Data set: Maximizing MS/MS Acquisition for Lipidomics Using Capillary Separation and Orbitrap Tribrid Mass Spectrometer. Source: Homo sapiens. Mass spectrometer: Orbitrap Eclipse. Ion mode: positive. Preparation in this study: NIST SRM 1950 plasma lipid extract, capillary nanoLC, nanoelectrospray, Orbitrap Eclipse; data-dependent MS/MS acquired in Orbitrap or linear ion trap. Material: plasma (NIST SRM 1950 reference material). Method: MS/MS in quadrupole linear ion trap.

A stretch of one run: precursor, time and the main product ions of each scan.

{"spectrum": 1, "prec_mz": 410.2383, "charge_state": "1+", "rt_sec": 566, "peakList": [[58.941, 78.09], [68.974, 43.65], [80.914, 65.35], [85.056, 68.34], [96.986, 86.25], [110.988, 42.74], [115.027, 61.00], [189.972, 43.73], [201.065, 44.26], [212.012, 50.05], [224.820, 42.91], [229.017, 76.50], [229.915, 100.00], [271.946, 71.14], [272.257, 42.88], [292.067, 44.43], [349.967, 57.87], [352.277, 59.22]]}

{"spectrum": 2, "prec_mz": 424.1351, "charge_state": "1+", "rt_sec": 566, "peakList": [[56.950, 12.39], [81.022, 23.97], [84.057, 9.19], [96.987, 9.09], [98.983, 100.00], [102.068, 22.36], [123.133, 16.49], [184.103, 20.87], [202.141, 24.62], [225.091, 7.90], [259.168, 7.29], [282.958, 10.34], [285.246, 10.97], [300.131, 9.16], [301.023, 13.82], [307.185, 8.88], [324.215, 12.18], [352.763, 10.78]]}

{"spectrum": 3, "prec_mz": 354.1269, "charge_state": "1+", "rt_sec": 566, "peakList": [[56.923, 32.50], [58.968, 19.52], [80.909, 27.31], [82.974, 28.89], [83.993, 18.00], [86.979, 65.31], [88.006, 26.08], [100.038, 18.36], [102.125, 20.63], [123.104, 31.19], [142.035, 59.43], [145.141, 20.18], [164.107, 18.00], [185.175, 18.24], [221.029, 17.84], [253.022, 100.00], [279.124, 26.28], [336.205, 31.88]]}

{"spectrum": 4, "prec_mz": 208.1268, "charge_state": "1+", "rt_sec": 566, "peakList": [[57.016, 4.27], [58.978, 4.73], [66.997, 29.25], [70.021, 4.34], [81.032, 4.21], [146.086, 4.60], [148.008, 100.00], [165.210, 4.96], [166.000, 71.29], [166.917, 18.14], [190.070, 4.11]]}

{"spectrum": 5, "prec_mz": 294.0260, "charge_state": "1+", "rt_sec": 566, "peakList": [[57.018, 23.25], [80.924, 22.67], [86.023, 24.03], [100.994, 35.86], [102.052, 56.89], [123.041, 47.22], [145.095, 25.74], [157.045, 39.14], [163.008, 40.47], [164.141, 100.00], [171.010, 24.67], [176.072, 21.57], [193.091, 26.10], [202.040, 66.17], [203.201, 20.93], [218.087, 37.58], [221.156, 39.78], [238.036, 49.78]]}

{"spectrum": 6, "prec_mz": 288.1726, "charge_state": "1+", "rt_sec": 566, "peakList": [[55.945, 7.83], [57.945, 15.03], [72.036, 10.83], [74.099, 100.00], [81.005, 8.77], [84.945, 58.87], [99.121, 17.07], [100.065, 8.82], [123.070, 19.74], [147.017, 34.54], [156.081, 22.39], [165.045, 20.17], [204.123, 8.33], [214.009, 9.71], [216.036, 9.26], [222.053, 13.93], [229.254, 7.87], [270.022, 7.67]]}

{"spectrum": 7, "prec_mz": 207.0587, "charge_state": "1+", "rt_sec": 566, "peakList": [[44.938, 11.65], [56.934, 7.75], [72.999, 6.43], [80.990, 24.90], [89.032, 7.19], [95.043, 5.57], [121.128, 7.22], [133.037, 5.52], [146.968, 7.56], [149.057, 7.69], [150.974, 5.99], [161.039, 6.75], [163.000, 11.18], [163.980, 37.58], [164.989, 26.44], [166.017, 100.00], [179.173, 5.53], [189.119, 8.22]]}

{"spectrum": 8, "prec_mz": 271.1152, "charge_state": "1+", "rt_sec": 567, "peakList": [[54.975, 29.41], [56.896, 42.00], [58.040, 34.64], [81.034, 86.07], [82.948, 44.55], [97.042, 49.18], [99.084, 30.35], [102.051, 43.44], [104.922, 100.00], [117.058, 32.23], [123.074, 50.68], [135.029, 79.99], [142.108, 42.41], [145.037, 38.93], [202.074, 55.83], [213.202, 36.50], [228.996, 50.63], [253.125, 48.99]]}

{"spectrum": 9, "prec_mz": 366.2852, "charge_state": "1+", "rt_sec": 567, "peakList": [[56.995, 26.17], [58.977, 15.58], [81.000, 34.23], [84.075, 34.06], [99.058, 14.21], [101.034, 28.76], [102.141, 56.69], [123.119, 77.73], [142.916, 29.54], [145.020, 21.79], [193.235, 21.70], [201.999, 100.00], [203.042, 15.88], [215.143, 21.29], [215.781, 13.71], [246.115, 22.36], [285.282, 37.16], [324.345, 15.16]]}

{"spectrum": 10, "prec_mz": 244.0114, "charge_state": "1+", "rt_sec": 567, "peakList": [[54.908, 18.75], [61.989, 15.84], [68.997, 55.96], [72.948, 26.32], [82.985, 22.45], [84.049, 52.78], [85.075, 32.45], [99.007, 77.83], [101.028, 73.73], [102.130, 100.00], [115.115, 68.85], [145.070, 33.59], [146.062, 33.52], [161.874, 23.45], [164.085, 60.21], [189.098, 68.36], [204.102, 31.67], [228.132, 17.42]]}

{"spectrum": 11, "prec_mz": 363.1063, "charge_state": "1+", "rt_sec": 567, "peakList": [[56.898, 9.37], [57.925, 8.54], [81.015, 14.72], [90.996, 22.46], [97.039, 7.63], [99.067, 10.41], [102.087, 10.31], [121.098, 22.56], [123.100, 15.73], [149.031, 100.00], [158.907, 23.74], [202.059, 17.53], [251.001, 8.88], [267.008, 8.25], [309.077, 10.47], [312.822, 7.34], [327.047, 11.91], [345.158, 15.17]]}

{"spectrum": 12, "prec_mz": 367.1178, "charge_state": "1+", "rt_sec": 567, "peakList": [[56.920, 8.92], [58.954, 15.44], [81.059, 13.49], [82.963, 11.48], [101.069, 100.00], [102.085, 9.54], [123.141, 28.03], [158.883, 9.65], [199.028, 10.32], [202.079, 21.44], [202.898, 9.42], [204.049, 19.71], [216.125, 14.21], [225.077, 8.70], [227.007, 9.92], [243.969, 15.06], [244.980, 15.04], [324.257, 10.28]]}

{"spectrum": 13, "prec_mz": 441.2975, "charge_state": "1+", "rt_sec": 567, "peakList": [[80.933, 15.72], [84.033, 5.31], [99.054, 100.00], [102.078, 28.43], [119.040, 7.45], [123.001, 21.00], [132.980, 5.36], [140.094, 14.40], [155.843, 4.75], [181.046, 5.61], [184.147, 18.47], [202.164, 11.83], [216.092, 6.84], [234.089, 4.50], [334.665, 6.19], [340.851, 4.45], [341.257, 4.70], [352.099, 42.25]]}

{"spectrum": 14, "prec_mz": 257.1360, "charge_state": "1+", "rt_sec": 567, "peakList": [[56.989, 49.31], [69.001, 20.13], [70.998, 17.05], [80.919, 100.00], [82.970, 47.87], [85.008, 24.11], [95.076, 25.64], [102.090, 36.11], [109.011, 17.64], [123.005, 30.16], [133.023, 16.70], [141.010, 16.57], [142.030, 15.21], [145.083, 22.23], [159.004, 23.88], [173.043, 17.54], [202.072, 24.85], [239.087, 19.46]]}

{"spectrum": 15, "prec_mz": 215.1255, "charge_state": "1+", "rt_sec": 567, "peakList": [[54.916, 12.24], [56.989, 4.78], [80.889, 4.34], [84.029, 56.10], [87.020, 12.18], [88.089, 13.85], [99.040, 100.00], [102.075, 44.19], [114.040, 4.63], [115.036, 48.19], [159.070, 79.64], [159.983, 7.18], [187.942, 4.46], [198.159, 7.21]]}

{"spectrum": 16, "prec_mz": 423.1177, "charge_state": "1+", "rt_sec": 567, "peakList": [[81.035, 30.57], [84.059, 18.87], [102.050, 11.43], [123.102, 71.39], [143.050, 19.80], [145.030, 17.27], [158.973, 14.38], [184.177, 25.27], [202.122, 100.00], [202.961, 20.03], [216.124, 47.49], [243.123, 13.31], [245.208, 12.54], [281.932, 10.53], [285.169, 59.72], [300.060, 32.59], [356.156, 16.92], [385.147, 15.80]]}

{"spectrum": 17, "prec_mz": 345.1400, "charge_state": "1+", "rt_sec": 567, "peakList": [[84.029, 6.13], [102.083, 24.24], [169.068, 4.13], [184.100, 9.97], [188.942, 6.62], [201.095, 12.24], [201.936, 6.96], [204.043, 29.69], [222.092, 100.00]]}

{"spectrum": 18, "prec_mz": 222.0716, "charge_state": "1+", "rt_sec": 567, "peakList": [[73.070, 40.01], [74.000, 26.27], [91.012, 42.77], [92.076, 22.31], [165.991, 4.60], [204.078, 100.00]]}

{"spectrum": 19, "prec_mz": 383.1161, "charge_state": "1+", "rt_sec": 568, "peakList": [[80.889, 7.92], [84.067, 5.79], [102.077, 4.19], [123.153, 7.39], [125.990, 4.21], [202.128, 9.11], [203.061, 100.00], [216.018, 14.15], [242.051, 19.45], [259.957, 4.30], [327.085, 4.31], [365.119, 4.09]]}

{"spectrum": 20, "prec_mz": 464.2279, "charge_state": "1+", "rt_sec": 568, "peakList": [[72.996, 14.53], [81.065, 10.05], [90.985, 13.76], [119.141, 63.28], [123.069, 18.20], [135.115, 30.59], [147.001, 10.58], [148.981, 25.44], [151.009, 41.80], [166.996, 20.92], [202.040, 11.71], [284.924, 11.11], [342.896, 12.83], [357.191, 8.94], [359.045, 14.09], [359.961, 17.63], [360.990, 100.00], [431.088, 45.61]]}

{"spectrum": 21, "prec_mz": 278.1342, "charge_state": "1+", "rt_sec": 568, "peakList": [[58.000, 29.66], [80.979, 19.56], [97.007, 11.75], [99.039, 11.44], [114.915, 20.01], [123.099, 33.37], [142.075, 12.84], [158.973, 18.07], [160.000, 10.41], [171.002, 28.76], [201.957, 11.42], [204.060, 100.00], [206.117, 42.85], [216.087, 22.80], [217.851, 16.83], [219.907, 15.64], [222.113, 74.56], [236.158, 32.81]]}

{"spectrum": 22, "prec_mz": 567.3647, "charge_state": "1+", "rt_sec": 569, "peakList": [[81.045, 5.54], [84.035, 20.39], [166.091, 15.42], [184.163, 4.41], [202.089, 23.11], [216.021, 4.56], [284.232, 38.87], [285.245, 11.41], [324.233, 4.48], [367.318, 4.59], [485.329, 100.00], [507.031, 4.19]]}

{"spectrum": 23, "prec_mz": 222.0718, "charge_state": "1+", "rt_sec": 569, "peakList": [[73.019, 95.21], [74.977, 4.64], [91.033, 100.00], [164.012, 5.48]]}

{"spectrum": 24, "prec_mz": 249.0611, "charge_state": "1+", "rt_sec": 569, "peakList": [[56.944, 48.29], [80.985, 18.09], [95.104, 23.51], [97.104, 16.24], [106.137, 21.94], [107.121, 28.87], [117.984, 49.96], [119.038, 23.99], [135.045, 17.65], [136.968, 18.01], [147.083, 17.63], [149.191, 20.55], [161.100, 100.00], [175.194, 22.06], [189.063, 22.16], [191.050, 19.01], [193.083, 92.22], [231.213, 18.40]]}

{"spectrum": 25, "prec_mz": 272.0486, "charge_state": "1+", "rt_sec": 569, "peakList": [[56.989, 10.05], [58.007, 100.00], [81.033, 20.17], [84.068, 11.83], [94.967, 4.74], [99.098, 6.74], [102.071, 5.88], [104.026, 4.95], [110.943, 6.33], [115.036, 13.61], [123.127, 46.14], [139.894, 5.07], [145.044, 4.92], [158.925, 4.88], [164.040, 7.43], [202.139, 7.09], [230.106, 4.93], [254.222, 7.45]]}

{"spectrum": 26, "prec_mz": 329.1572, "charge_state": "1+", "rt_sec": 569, "peakList": [[80.954, 11.56], [82.957, 6.96], [98.953, 100.00], [123.127, 19.62], [135.010, 9.81], [145.008, 8.30], [174.987, 7.69], [183.061, 7.29], [187.092, 7.00], [196.976, 9.66], [203.062, 17.52], [216.105, 6.66], [222.092, 22.02], [229.135, 6.54], [239.117, 14.32], [240.102, 28.88], [255.096, 8.74], [311.156, 6.23]]}

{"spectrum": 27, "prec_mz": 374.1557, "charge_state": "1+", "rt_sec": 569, "peakList": [[58.007, 6.70], [72.980, 10.11], [74.024, 6.07], [81.005, 12.56], [91.110, 8.28], [102.063, 8.40], [142.994, 5.94], [148.047, 12.41], [171.159, 4.44], [176.054, 100.00], [184.170, 9.38], [202.077, 10.90], [216.213, 6.56], [232.997, 4.91], [273.872, 5.86], [286.838, 7.50], [287.989, 6.10], [356.068, 7.95]]}

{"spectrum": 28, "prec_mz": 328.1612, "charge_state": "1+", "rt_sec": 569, "peakList": [[56.995, 9.22], [81.042, 33.40], [84.102, 24.04], [84.974, 9.97], [90.992, 9.46], [98.913, 17.08], [102.134, 33.84], [123.094, 56.49], [143.108, 47.97], [145.056, 23.24], [184.067, 11.94], [202.081, 56.25], [216.089, 23.11], [221.094, 73.24], [224.976, 31.49], [227.059, 9.52], [228.105, 24.67], [239.079, 100.00]]}

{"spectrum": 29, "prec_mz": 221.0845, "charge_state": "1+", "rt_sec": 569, "peakList": [[73.061, 34.25], [74.050, 4.59], [75.030, 14.20], [81.022, 4.21], [91.055, 37.48], [92.004, 6.84], [93.069, 19.46], [95.126, 5.11], [121.105, 4.31], [149.069, 100.00], [163.023, 5.41], [177.196, 8.61], [204.939, 6.38], [205.260, 7.53], [208.967, 11.60]]}

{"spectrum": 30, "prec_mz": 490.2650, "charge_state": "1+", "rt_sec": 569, "peakList": [[81.022, 19.14], [98.988, 74.83], [102.062, 100.00], [123.123, 62.17], [143.043, 12.51], [184.164, 13.09], [202.143, 15.97], [215.999, 21.98], [246.135, 98.28], [269.026, 10.57], [285.263, 11.88], [299.814, 11.89], [313.053, 15.89], [322.146, 13.02], [327.029, 10.17], [378.433, 10.56], [390.028, 19.98], [418.818, 34.58]]}

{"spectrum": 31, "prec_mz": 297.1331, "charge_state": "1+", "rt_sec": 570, "peakList": [[54.898, 19.74], [56.980, 8.49], [68.997, 7.64], [73.098, 24.00], [74.921, 6.73], [81.042, 11.05], [91.062, 23.68], [93.060, 8.40], [97.039, 5.11], [111.152, 6.74], [133.057, 21.00], [225.076, 30.25], [225.967, 17.99], [226.999, 100.00], [229.038, 11.85], [279.140, 5.26], [281.074, 6.80], [283.053, 12.10]]}

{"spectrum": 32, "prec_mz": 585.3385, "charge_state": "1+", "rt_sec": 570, "peakList": [[81.027, 9.38], [84.018, 12.47], [102.099, 58.71], [123.122, 59.87], [166.192, 17.85], [184.188, 41.29], [202.024, 61.55], [216.139, 100.00], [284.175, 71.45], [285.210, 13.54], [302.083, 15.34], [331.192, 6.43], [371.247, 62.07], [385.283, 50.64], [397.296, 5.78], [453.120, 8.16], [467.256, 7.47], [485.427, 53.85]]}

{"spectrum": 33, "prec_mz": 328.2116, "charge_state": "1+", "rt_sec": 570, "peakList": [[56.964, 10.58], [81.024, 34.67], [84.031, 22.85], [85.115, 12.32], [95.004, 10.47], [99.074, 18.77], [102.065, 39.23], [123.103, 71.44], [143.160, 44.65], [145.034, 33.08], [159.029, 13.05], [184.105, 13.77], [202.101, 72.56], [216.100, 32.01], [221.101, 76.27], [225.019, 25.93], [228.197, 33.50], [239.033, 100.00]]}

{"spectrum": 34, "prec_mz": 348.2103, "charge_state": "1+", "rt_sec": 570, "peakList": [[57.062, 13.45], [81.016, 10.34], [82.954, 6.96], [83.958, 7.01], [95.001, 5.12], [97.044, 4.94], [123.096, 6.69], [147.084, 32.74], [148.994, 9.34], [162.998, 4.40], [184.155, 84.67], [185.184, 100.00], [192.074, 7.75], [228.992, 9.94], [230.883, 4.96], [249.136, 4.41], [289.075, 9.92], [331.134, 12.27]]}

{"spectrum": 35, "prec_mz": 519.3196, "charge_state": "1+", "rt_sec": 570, "peakList": [[100.059, 16.89], [102.138, 100.00], [136.050, 13.72], [149.022, 11.10], [159.109, 9.57], [184.061, 24.90], [202.088, 18.14], [216.106, 13.27], [234.114, 14.14], [298.959, 37.92], [334.716, 60.76], [344.845, 12.64], [371.242, 20.35], [376.174, 28.39], [383.386, 13.50], [419.271, 12.45], [469.337, 12.81], [483.237, 21.12]]}

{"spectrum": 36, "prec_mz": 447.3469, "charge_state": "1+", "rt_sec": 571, "peakList": [[68.917, 10.36], [71.064, 9.05], [91.097, 10.00], [97.023, 6.72], [99.077, 13.57], [117.121, 9.43], [119.030, 100.00], [120.006, 14.00], [128.958, 12.15], [133.044, 14.27], [134.988, 55.13], [149.049, 20.48], [150.058, 10.93], [151.082, 18.46], [167.093, 6.94], [284.160, 9.32], [285.094, 7.31], [362.065, 14.14]]}

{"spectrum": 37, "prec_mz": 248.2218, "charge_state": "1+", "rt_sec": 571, "peakList": [[57.017, 22.38], [59.981, 4.57], [69.053, 5.62], [70.004, 7.53], [83.935, 7.77], [84.919, 8.74], [106.124, 100.00], [134.012, 5.60], [135.908, 8.09], [143.107, 7.48], [146.022, 5.18], [159.998, 10.87], [174.077, 7.71], [204.066, 15.17], [220.093, 5.19], [222.030, 5.61], [224.957, 5.88], [230.115, 11.32]]}

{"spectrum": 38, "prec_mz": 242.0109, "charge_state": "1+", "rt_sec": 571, "peakList": [[56.931, 10.63], [81.065, 10.82], [86.061, 77.00], [88.074, 9.08], [99.117, 9.05], [114.041, 24.60], [115.048, 9.81], [123.064, 9.74], [126.036, 54.83], [157.926, 100.00], [159.022, 16.75], [159.937, 45.56], [168.014, 34.42], [175.978, 53.22], [214.044, 23.00], [216.136, 79.83], [224.106, 11.95], [234.107, 9.57]]}

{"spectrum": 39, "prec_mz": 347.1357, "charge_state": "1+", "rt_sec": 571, "peakList": [[80.939, 13.10], [83.008, 4.72], [84.009, 5.57], [90.871, 4.64], [102.083, 38.60], [103.062, 7.12], [124.101, 10.41], [143.161, 6.90], [145.011, 4.27], [188.997, 3.77], [202.985, 5.51], [206.087, 9.39], [207.060, 4.09], [224.049, 29.71], [246.006, 7.40], [247.041, 15.43], [271.082, 4.47], [347.134, 100.00]]}

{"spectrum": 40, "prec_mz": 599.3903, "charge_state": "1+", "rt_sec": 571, "peakList": [[84.058, 39.57], [102.090, 100.00], [123.125, 74.53], [165.983, 32.23], [184.216, 46.03], [202.099, 68.80], [246.131, 85.00], [285.083, 25.77], [325.735, 27.10], [334.757, 59.77], [375.767, 35.87], [397.774, 28.25], [406.842, 19.20], [447.848, 60.77], [476.289, 77.07], [485.279, 25.32], [498.183, 26.68], [548.387, 67.60]]}

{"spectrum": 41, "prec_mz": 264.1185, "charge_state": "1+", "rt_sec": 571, "peakList": [[57.981, 15.38], [62.039, 4.36], [81.037, 14.07], [85.043, 4.06], [102.028, 14.43], [143.118, 5.63], [145.008, 4.30], [163.809, 4.15], [201.866, 4.47], [202.258, 9.08], [204.021, 49.17], [206.021, 6.92], [221.063, 8.01], [222.031, 100.00], [246.999, 6.22]]}

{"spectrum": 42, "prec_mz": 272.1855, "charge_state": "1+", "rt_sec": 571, "peakList": [[56.955, 11.19], [57.930, 100.00], [67.096, 7.82], [69.026, 5.19], [81.064, 23.72], [84.114, 14.54], [95.016, 5.23], [100.004, 5.67], [111.100, 5.60], [115.016, 12.22], [123.117, 38.28], [131.117, 4.56], [133.962, 4.67], [140.056, 21.98], [145.005, 8.38], [164.090, 14.27], [166.806, 4.64], [254.138, 10.70]]}

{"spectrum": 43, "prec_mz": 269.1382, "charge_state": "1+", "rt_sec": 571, "peakList": [[54.930, 49.24], [55.957, 21.61], [56.989, 55.18], [59.054, 20.17], [69.055, 22.64], [70.960, 25.71], [80.985, 34.64], [83.048, 16.41], [99.015, 100.00], [100.116, 59.13], [121.145, 34.91], [137.984, 95.70], [157.986, 33.67], [164.040, 24.17], [196.132, 22.05], [209.996, 29.10], [215.951, 26.51], [252.051, 16.93]]}

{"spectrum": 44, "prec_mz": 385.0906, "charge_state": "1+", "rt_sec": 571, "peakList": [[73.015, 17.71], [81.077, 10.50], [91.049, 16.72], [99.133, 9.19], [102.029, 32.91], [123.163, 26.95], [148.992, 21.66], [167.069, 19.56], [184.157, 13.99], [202.121, 36.79], [203.094, 9.45], [221.088, 43.92], [225.023, 100.00], [227.008, 18.96], [239.049, 50.63], [285.194, 15.50], [295.044, 14.37], [299.025, 29.27]]}

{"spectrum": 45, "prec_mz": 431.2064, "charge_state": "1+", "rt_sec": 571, "peakList": [[81.030, 5.82], [90.984, 4.73], [98.933, 39.11], [107.052, 6.23], [115.066, 6.84], [117.111, 11.15], [119.051, 64.84], [123.137, 26.22], [124.088, 14.94], [133.127, 6.43], [135.124, 30.35], [158.991, 13.16], [209.064, 11.35], [210.931, 5.43], [216.121, 100.00], [217.083, 87.70], [360.743, 5.57], [361.105, 7.15]]}

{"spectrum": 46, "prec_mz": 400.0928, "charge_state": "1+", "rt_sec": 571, "peakList": [[56.973, 21.81], [81.045, 23.66], [84.079, 26.54], [88.116, 16.56], [101.042, 18.71], [102.075, 61.24], [123.108, 53.80], [124.164, 16.69], [143.190, 26.65], [202.062, 56.55], [203.145, 21.48], [213.079, 17.74], [215.139, 74.90], [221.102, 94.36], [241.036, 38.34], [258.957, 100.00], [285.153, 30.47], [352.208, 60.78]]}

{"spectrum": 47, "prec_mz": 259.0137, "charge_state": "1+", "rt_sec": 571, "peakList": [[56.984, 30.96], [57.969, 45.73], [80.946, 100.00], [82.942, 68.96], [99.128, 57.98], [101.116, 46.73], [105.071, 26.72], [111.142, 40.02], [129.027, 49.60], [133.124, 39.90], [135.121, 24.19], [159.059, 93.91], [166.995, 25.49], [199.223, 28.17], [212.878, 33.23], [214.970, 93.71], [231.013, 24.00], [241.211, 36.28]]}

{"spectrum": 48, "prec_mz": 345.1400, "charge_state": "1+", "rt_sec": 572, "peakList": [[61.983, 5.94], [81.017, 6.79], [99.026, 5.93], [102.080, 100.00], [123.102, 29.20], [128.150, 4.49], [144.998, 23.17], [184.163, 6.07], [189.040, 4.96], [202.134, 7.10], [206.107, 12.88], [221.988, 4.04], [223.036, 4.04], [246.113, 60.01]]}

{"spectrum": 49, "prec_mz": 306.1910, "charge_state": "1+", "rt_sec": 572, "peakList": [[54.939, 15.22], [56.994, 8.69], [80.953, 9.95], [84.035, 14.22], [99.079, 100.00], [100.017, 5.98], [113.088, 17.81], [144.989, 26.73], [164.123, 38.89], [165.090, 44.76], [165.945, 10.74], [188.977, 10.28], [202.086, 11.73], [206.043, 11.65], [221.902, 6.78], [228.063, 10.17], [246.158, 5.95], [288.103, 14.20]]}

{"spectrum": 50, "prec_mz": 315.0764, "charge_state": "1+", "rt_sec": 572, "peakList": [[54.951, 44.60], [57.014, 40.74], [80.987, 87.98], [91.022, 57.66], [91.988, 40.80], [102.104, 100.00], [120.996, 43.51], [123.072, 92.02], [139.073, 66.01], [143.072, 48.51], [149.038, 55.69], [193.104, 38.24], [202.189, 54.39], [203.091, 67.07], [226.071, 42.50], [227.062, 42.02], [241.824, 43.38], [246.235, 38.75]]}

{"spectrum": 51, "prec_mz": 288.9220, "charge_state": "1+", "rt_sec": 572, "peakList": [[81.010, 10.64], [84.098, 6.79], [84.944, 5.18], [91.036, 9.90], [99.102, 15.64], [102.110, 8.77], [143.043, 5.04], [144.978, 11.22], [148.105, 100.00], [166.025, 72.61], [202.076, 13.22], [271.146, 5.83]]}

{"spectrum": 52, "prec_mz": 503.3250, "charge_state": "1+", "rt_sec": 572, "peakList": [[86.053, 24.27], [99.997, 9.24], [102.107, 24.09], [123.142, 31.32], [124.029, 7.35], [148.947, 14.83], [167.049, 18.46], [184.169, 14.85], [202.075, 15.16], [260.232, 7.63], [284.101, 7.88], [298.995, 54.98], [344.695, 9.85], [345.019, 16.84], [350.217, 9.16], [403.092, 12.21], [436.446, 10.03], [467.421, 100.00]]}

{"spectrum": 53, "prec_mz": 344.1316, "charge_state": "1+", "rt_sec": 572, "peakList": [[81.007, 10.46], [84.095, 7.79], [86.025, 20.87], [89.058, 12.87], [102.135, 12.31], [123.026, 32.47], [141.922, 9.79], [143.108, 8.25], [144.042, 22.73], [144.887, 6.52], [163.980, 16.11], [168.108, 8.51], [203.083, 100.00], [216.107, 15.80], [220.266, 8.67], [220.975, 12.56], [244.126, 7.34], [327.260, 8.11]]}

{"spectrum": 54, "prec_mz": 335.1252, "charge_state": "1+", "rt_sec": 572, "peakList": [[56.970, 4.11], [80.974, 9.99], [84.059, 7.03], [85.117, 3.58], [102.107, 7.45], [120.983, 27.03], [123.109, 9.53], [142.973, 3.38], [148.931, 9.92], [184.072, 2.98], [201.937, 11.05], [203.156, 6.40], [227.184, 3.01], [241.012, 19.42], [284.713, 3.05], [285.199, 7.39], [317.019, 4.49], [335.127, 100.00]]}

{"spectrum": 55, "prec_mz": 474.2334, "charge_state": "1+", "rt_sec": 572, "peakList": [[80.999, 5.61], [99.080, 4.37], [102.047, 9.83], [123.099, 37.62], [159.005, 13.44], [176.035, 8.90], [202.114, 6.41], [203.101, 4.39], [216.120, 100.00], [220.071, 4.62], [242.175, 5.01], [260.051, 77.34], [341.898, 4.08]]}

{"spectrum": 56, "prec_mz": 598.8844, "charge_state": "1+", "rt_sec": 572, "peakList": [[84.043, 22.28], [102.039, 100.00], [123.095, 55.87], [184.075, 54.97], [202.074, 52.14], [246.084, 54.80], [284.126, 29.12], [285.169, 30.53], [324.316, 20.97], [325.793, 63.77], [335.346, 32.55], [376.334, 53.95], [448.156, 72.13], [476.390, 28.41], [476.850, 71.36], [498.838, 24.46], [529.051, 21.26], [548.880, 73.24]]}

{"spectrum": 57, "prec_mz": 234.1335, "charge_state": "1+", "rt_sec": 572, "peakList": [[54.918, 14.56], [57.009, 10.27], [74.889, 14.31], [81.036, 14.60], [82.900, 14.24], [111.072, 50.00], [118.969, 11.56], [123.097, 10.05], [129.058, 18.83], [145.993, 11.82], [147.088, 11.92], [155.005, 54.41], [173.106, 93.65], [175.979, 13.86], [186.176, 10.42], [199.092, 14.49], [216.139, 10.53], [217.105, 100.00]]}

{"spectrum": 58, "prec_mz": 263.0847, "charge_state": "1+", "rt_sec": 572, "peakList": [[56.964, 6.54], [80.909, 23.84], [82.953, 19.84], [123.048, 15.92], [131.112, 7.22], [133.115, 5.87], [135.060, 7.14], [145.112, 5.35], [146.884, 9.95], [149.052, 9.51], [163.037, 18.29], [163.965, 24.29], [164.963, 8.82], [175.146, 7.07], [202.976, 8.54], [207.103, 5.33], [221.095, 100.00], [245.015, 17.21]]}

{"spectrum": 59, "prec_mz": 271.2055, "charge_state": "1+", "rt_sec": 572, "peakList": [[54.917, 38.93], [56.934, 45.24], [81.018, 77.53], [88.034, 61.89], [95.111, 45.72], [104.985, 93.41], [109.137, 36.50], [123.079, 78.49], [134.957, 67.76], [142.106, 100.00], [144.996, 55.68], [147.040, 34.17], [159.052, 31.98], [197.159, 62.42], [202.084, 56.26], [211.102, 44.63], [213.078, 46.08], [253.069, 74.78]]}

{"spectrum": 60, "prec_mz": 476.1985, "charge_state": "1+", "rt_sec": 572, "peakList": [[102.121, 41.67], [123.100, 63.43], [149.184, 41.53], [167.055, 46.48], [184.073, 54.35], [223.038, 57.28], [224.990, 46.97], [226.852, 40.82], [238.948, 58.79], [240.035, 75.68], [241.033, 69.58], [242.063, 37.55], [298.110, 37.04], [300.925, 42.50], [302.154, 40.36], [334.784, 45.58], [372.083, 100.00], [383.727, 47.05]]}

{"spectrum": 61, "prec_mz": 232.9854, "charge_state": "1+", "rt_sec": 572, "peakList": [[56.915, 100.00], [58.959, 53.14], [84.885, 32.05], [95.097, 36.52], [97.105, 40.00], [99.115, 35.19], [108.973, 33.26], [121.049, 31.26], [131.071, 27.07], [133.038, 40.59], [145.019, 46.89], [162.997, 33.98], [173.102, 33.45], [174.965, 42.36], [177.025, 35.56], [187.144, 36.83], [191.165, 52.08], [215.080, 63.57]]}

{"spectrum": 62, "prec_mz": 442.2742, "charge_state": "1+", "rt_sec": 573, "peakList": [[58.962, 13.06], [81.082, 16.81], [84.089, 12.94], [99.015, 15.29], [102.062, 53.94], [114.998, 12.26], [123.148, 78.44], [143.091, 18.74], [184.088, 32.46], [202.090, 52.22], [202.967, 13.12], [216.116, 100.00], [217.194, 15.92], [228.098, 33.26], [285.132, 36.45], [334.707, 16.26], [335.216, 57.42], [392.215, 17.54]]}

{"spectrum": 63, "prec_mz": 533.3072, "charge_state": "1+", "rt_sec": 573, "peakList": [[102.010, 93.04], [123.047, 42.31], [148.964, 36.49], [167.006, 28.37], [202.114, 19.59], [216.032, 15.91], [221.051, 70.93], [225.077, 64.74], [239.067, 100.00], [284.774, 31.05], [285.177, 13.40], [295.275, 17.68], [299.089, 47.63], [325.819, 33.35], [391.853, 19.13], [432.911, 13.85], [433.329, 15.16], [485.381, 18.33]]}

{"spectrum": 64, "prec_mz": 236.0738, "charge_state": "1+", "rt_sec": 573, "peakList": [[55.986, 19.74], [56.998, 100.00], [58.019, 20.29], [59.003, 19.61], [80.954, 19.44], [95.082, 20.23], [102.069, 16.13], [104.111, 25.50], [122.912, 17.42], [133.032, 24.02], [140.903, 26.90], [158.879, 15.28], [161.949, 16.39], [176.119, 15.42], [179.063, 33.24], [180.035, 97.37], [218.043, 15.94], [219.026, 63.54]]}

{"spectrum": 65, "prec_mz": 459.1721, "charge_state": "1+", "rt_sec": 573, "peakList": [[123.134, 39.75], [145.067, 5.60], [148.947, 5.68], [159.034, 16.41], [166.969, 5.08], [176.049, 4.19], [216.158, 100.00], [222.081, 4.51], [225.024, 6.81], [225.995, 5.43], [239.018, 5.27], [239.997, 5.06], [242.220, 4.88], [246.112, 88.77], [299.979, 5.79], [320.141, 11.69], [328.197, 4.20], [360.191, 35.23]]}

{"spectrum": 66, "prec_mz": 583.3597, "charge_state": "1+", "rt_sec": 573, "peakList": [[84.053, 19.30], [102.083, 57.74], [123.125, 41.55], [184.169, 29.37], [202.046, 32.73], [216.152, 100.00], [284.132, 15.07], [284.709, 16.08], [285.102, 15.87], [298.135, 27.77], [325.776, 20.35], [334.713, 42.18], [375.804, 56.06], [391.800, 18.04], [432.780, 39.95], [476.356, 89.55], [485.290, 24.80], [533.394, 28.08]]}

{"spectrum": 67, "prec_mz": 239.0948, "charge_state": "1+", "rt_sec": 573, "peakList": [[56.995, 12.37], [58.955, 12.45], [72.954, 27.61], [86.011, 10.20], [88.909, 12.82], [91.045, 19.03], [92.001, 14.26], [98.976, 15.06], [106.029, 10.96], [107.073, 11.55], [132.977, 10.65], [158.130, 22.11], [169.045, 12.24], [180.105, 10.74], [194.046, 11.38], [198.058, 12.12], [212.066, 11.16], [222.089, 100.00]]}

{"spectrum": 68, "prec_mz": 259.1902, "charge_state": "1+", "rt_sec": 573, "peakList": [[57.979, 86.93], [80.999, 89.08], [83.043, 45.14], [101.111, 91.98], [101.955, 68.56], [111.110, 77.02], [123.147, 61.87], [128.926, 54.51], [158.946, 100.00], [161.145, 54.64], [167.002, 60.04], [175.115, 93.75], [203.140, 41.73], [212.785, 43.88], [214.861, 53.76], [215.185, 73.30], [217.077, 41.54], [241.150, 85.73]]}

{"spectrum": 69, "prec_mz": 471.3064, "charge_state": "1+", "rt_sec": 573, "peakList": [[81.043, 11.27], [102.113, 60.30], [103.097, 15.28], [123.106, 58.11], [124.145, 17.25], [184.114, 17.77], [202.102, 37.84], [216.134, 100.00], [228.019, 14.09], [234.199, 14.54], [258.154, 78.76], [284.139, 11.06], [302.094, 21.11], [334.780, 20.75], [335.236, 11.13], [372.215, 25.85], [385.375, 11.93], [445.518, 18.43]]}

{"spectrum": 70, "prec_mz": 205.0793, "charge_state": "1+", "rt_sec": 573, "peakList": [[146.982, 4.03], [164.026, 37.74], [165.039, 100.00]]}

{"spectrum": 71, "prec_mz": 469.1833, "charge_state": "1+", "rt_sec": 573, "peakList": [[86.058, 11.75], [102.132, 100.00], [123.135, 27.06], [140.133, 6.15], [168.097, 28.84], [184.090, 19.48], [202.006, 9.89], [286.012, 10.01], [286.357, 5.52], [302.069, 7.65], [351.376, 5.32], [369.153, 21.87], [422.135, 7.58], [423.133, 13.33], [439.076, 5.59], [451.282, 24.02], [452.252, 37.53], [452.652, 6.06]]}

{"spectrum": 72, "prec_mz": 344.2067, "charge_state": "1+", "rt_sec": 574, "peakList": [[73.047, 14.20], [81.031, 21.89], [83.080, 18.18], [86.055, 33.05], [87.011, 16.95], [91.081, 19.49], [102.077, 21.77], [123.084, 63.99], [144.015, 73.49], [159.020, 20.28], [164.006, 18.18], [202.225, 16.91], [203.028, 100.00], [204.100, 17.18], [215.921, 16.73], [220.140, 17.70], [246.087, 15.97], [326.940, 21.92]]}

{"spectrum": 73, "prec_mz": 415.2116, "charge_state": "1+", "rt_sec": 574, "peakList": [[72.950, 11.35], [84.040, 4.49], [91.038, 10.14], [119.060, 100.00], [123.146, 9.80], [124.145, 4.57], [142.877, 17.08], [255.095, 4.64], [344.997, 29.22], [369.940, 4.86]]}

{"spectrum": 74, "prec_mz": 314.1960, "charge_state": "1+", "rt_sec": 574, "peakList": [[54.936, 49.51], [56.952, 5.22], [81.091, 30.44], [83.004, 5.01], [85.002, 20.85], [86.086, 5.72], [91.057, 100.00], [92.044, 62.55], [99.056, 7.95], [100.037, 5.31], [123.071, 10.97], [148.988, 47.92], [150.012, 32.91], [216.107, 10.11], [225.122, 56.79], [226.018, 8.86]]}
